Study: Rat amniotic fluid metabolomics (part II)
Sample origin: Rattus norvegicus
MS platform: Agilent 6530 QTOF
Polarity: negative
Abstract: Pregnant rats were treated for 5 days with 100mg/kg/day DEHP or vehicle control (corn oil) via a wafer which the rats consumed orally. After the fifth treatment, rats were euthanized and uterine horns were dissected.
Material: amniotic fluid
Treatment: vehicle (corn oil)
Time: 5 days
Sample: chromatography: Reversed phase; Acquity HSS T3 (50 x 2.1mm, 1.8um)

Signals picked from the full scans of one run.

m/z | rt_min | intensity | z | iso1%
421.137 | 7.62 | 9.1e2 | - | -
181.013 | 7.64 | 1.4e3 | - | -
376.219 | 7.66 | 1.6e3 | - | -
957.970 | 7.67 | 1.0e3 | - | -
374.221 | 7.69 | 4.8e3 | 1 | 23
178.976 | 7.70 | 1.5e3 | - | -
186.113 | 7.71 | 1.6e3 | - | -
274.069 | 7.71 | 1.3e3 | - | -
235.923 | 7.74 | 9.2e2 | - | -
180.973 | 7.79 | 3.1e3 | - | -
134.865 | 7.79 | 2.6e3 | - | -
310.930 | 7.81 | 2.1e3 | - | -
215.032 | 7.81 | 9.8e2 | - | -
372.900 | 7.86 | 1.0e3 | - | -
157.011 | 7.87 | 1.2e3 | - | -
190.927 | 7.89 | 1.3e3 | - | -
92.928 | 7.92 | 9.3e2 | - | -
130.963 | 7.95 | 1.4e3 | - | -
245.093 | 7.95 | 1.1e3 | - | -
304.913 | 8.00 | 1.9e3 | - | -
238.931 | 8.04 | 9.6e2 | - | -
178.975 | 8.10 | 1.6e3 | - | -
152.979 | 8.11 | 9.7e2 | - | -
269.010 | 8.14 | 4.6e3 | 1 | 13
194.983 | 8.14 | 1.9e3 | - | -
138.027 | 8.15 | 1.6e3 | - | -
297.038 | 8.15 | 1.4e3 | - | -
235.926 | 8.15 | 1.1e3 | - | -
361.036 | 8.16 | 2.0e3 | 1 | 27
258.981 | 8.16 | 1.9e3 | - | -
130.963 | 8.16 | 1.3e3 | - | -
391.138 | 8.17 | 1.5e3 | 1 | 33
260.979 | 8.17 | 9.9e2 | - | -
221.948 | 8.17 | 9.6e2 | - | -
269.136 | 8.20 | 1.1e3 | - | -
205.012 | 8.21 | 2.7e3 | - | -
173.082 | 8.25 | 3.6e3 | - | -
232.915 | 8.25 | 1.6e3 | - | -
378.917 | 8.31 | 1.2e3 | - | -
221.944 | 8.32 | 1.1e3 | - | -
